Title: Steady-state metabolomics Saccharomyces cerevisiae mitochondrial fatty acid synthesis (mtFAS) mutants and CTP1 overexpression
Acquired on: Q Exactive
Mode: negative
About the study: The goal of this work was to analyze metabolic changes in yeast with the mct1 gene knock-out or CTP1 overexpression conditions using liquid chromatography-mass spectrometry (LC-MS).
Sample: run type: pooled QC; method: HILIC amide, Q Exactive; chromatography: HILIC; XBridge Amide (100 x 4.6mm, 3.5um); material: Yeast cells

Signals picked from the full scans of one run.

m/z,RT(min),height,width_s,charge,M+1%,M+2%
179.056,12.87,5.2e6,9,-,-,-
504.151,12.87,5.0e6,7,-,-,-
143.035,12.87,2.8e6,9,-,-,-
111.929,12.87,2.8e6,6,-,-,-
275.017,12.87,1.4e6,12,-,-,-
503.546,12.87,1.4e6,7,-,-,-
632.205,12.87,1.3e6,6,-,-,-
112.040,12.87,1.1e6,5,-,-,-
207.051,12.87,9.7e5,7,-,-,-
603.088,12.88,3.7e6,10,-,-,-
113.025,12.88,3.0e6,6,-,-,-
1010.339,12.88,2.9e6,5,-,-,-
502.778,12.88,1.3e6,6,-,-,-
403.999,12.88,1.3e6,9,-,-,-
96.964,12.88,1.2e6,4,-,-,-
83.014,12.88,1.0e6,8,-,-,-
119.035,12.89,1.0e6,7,-,-,-
591.179,12.89,9.5e5,7,-,-,-
89.025,12.89,2.2e6,8,-,-,-
323.098,12.89,2.2e6,8,-,-,-
71.014,12.89,1.2e6,8,-,-,-
689.155,12.90,2.9e6,8,1,26,-
620.021,12.90,1.0e6,5,-,-,-
672.059,12.90,9.5e5,5,-,-,-
161.046,12.90,3.0e6,19,-,-,-
305.087,12.90,1.3e6,9,-,-,-
554.122,12.90,5.7e6,6,-,-,-
287.077,12.90,4.9e6,8,1,19,-
306.077,12.90,1.7e6,7,-,-,-
306.067,12.90,1.1e6,3,-,-,-
679.116,12.90,9.5e5,3,-,-,-
85.030,12.91,2.0e6,27,-,-,-
191.027,12.91,1.0e6,3,-,-,-
272.089,12.91,3.4e6,5,-,-,-
304.061,12.91,3.3e6,6,-,-,-
555.125,12.93,1.4e6,6,-,-,-
338.049,12.94,1.3e6,5,-,-,-
173.009,12.95,3.1e6,14,-,-,-
87.009,12.95,2.6e6,10,-,-,-
113.025,12.95,1.9e6,2,-,-,-
129.020,12.97,2.0e6,22,1,6,-
174.947,12.97,9.5e5,23,-,-,-
113.025,12.98,1.9e6,24,1,8,-
421.075,12.98,1.7e6,7,1,20,-
89.025,12.98,1.3e6,12,-,-,-
505.988,12.99,2.0e6,8,1,16,-
241.012,12.99,1.5e6,9,-,-,-
112.012,13.00,1.1e6,11,-,-,-
176.936,13.00,3.8e6,14,-,-,-
402.011,13.00,2.1e6,8,-,-,-
341.109,13.02,5.0e6,6,1,15,-
439.087,13.02,2.4e6,7,-,-,-
211.001,13.02,1.1e6,9,-,-,-
134.028,13.02,1.1e6,1,-,-,-
194.947,13.03,1.2e6,15,-,-,-
134.028,13.04,1.1e6,1,-,-,-
439.075,13.04,9.9e5,8,-,-,-
98.956,13.06,9.5e5,20,-,-,-
134.028,13.07,1.2e6,2,1,15,-
191.026,13.07,1.0e6,17,-,-,-
442.017,13.08,2.2e6,11,-,-,-
133.015,13.08,1.9e6,5,-,-,-
482.961,13.08,1.1e6,8,1,12,6
179.885,13.12,9.9e5,40,-,-,-
133.015,13.15,1.8e6,4,-,-,-
96.963,13.17,1.5e6,2,-,-,-
196.895,13.18,7.1e6,45,-,-,-
665.215,13.19,1.3e6,17,1,29,9
133.015,13.23,1.8e6,4,-,-,-
184.955,13.27,1.0e6,42,-,-,-
502.178,13.31,1.2e6,6,1,25,7
96.963,13.33,1.0e6,6,-,-,-
78.959,13.36,6.9e6,4,-,-,-
78.959,13.41,5.6e6,1,-,-,-
202.120,13.43,1.3e6,10,-,-,-
78.959,13.51,5.4e6,3,-,-,-
78.959,13.55,5.0e6,3,-,-,-
665.215,13.55,1.3e6,7,1,27,9
96.970,13.56,5.5e6,14,-,-,-
78.959,13.58,5.0e6,1,-,-,-
78.959,13.60,4.8e6,3,-,-,-
78.959,13.68,4.4e6,5,-,-,-
96.960,13.78,4.3e6,9,-,-,-
78.959,13.79,4.0e6,5,-,-,-
96.970,13.84,4.4e6,11,-,-,-
78.959,13.88,3.7e6,8,-,-,-
96.960,13.96,3.6e6,2,-,-,-
96.970,13.97,3.8e6,2,-,-,-
106.041,13.97,1.3e6,19,1,6,-
78.959,14.04,3.3e6,5,-,-,-
78.959,14.07,3.0e6,1,-,-,-
132.031,14.07,9.8e5,17,-,-,-
96.970,14.08,3.6e6,2,-,-,-
96.960,14.09,3.1e6,2,-,-,-
96.960,14.12,2.9e6,6,-,-,-
134.048,14.17,1.0e6,33,-,-,-
96.960,14.21,2.6e6,2,-,-,-
96.970,14.22,3.4e6,4,-,-,-
96.960,14.24,2.6e6,2,-,-,-
96.960,14.29,2.5e6,4,-,-,-
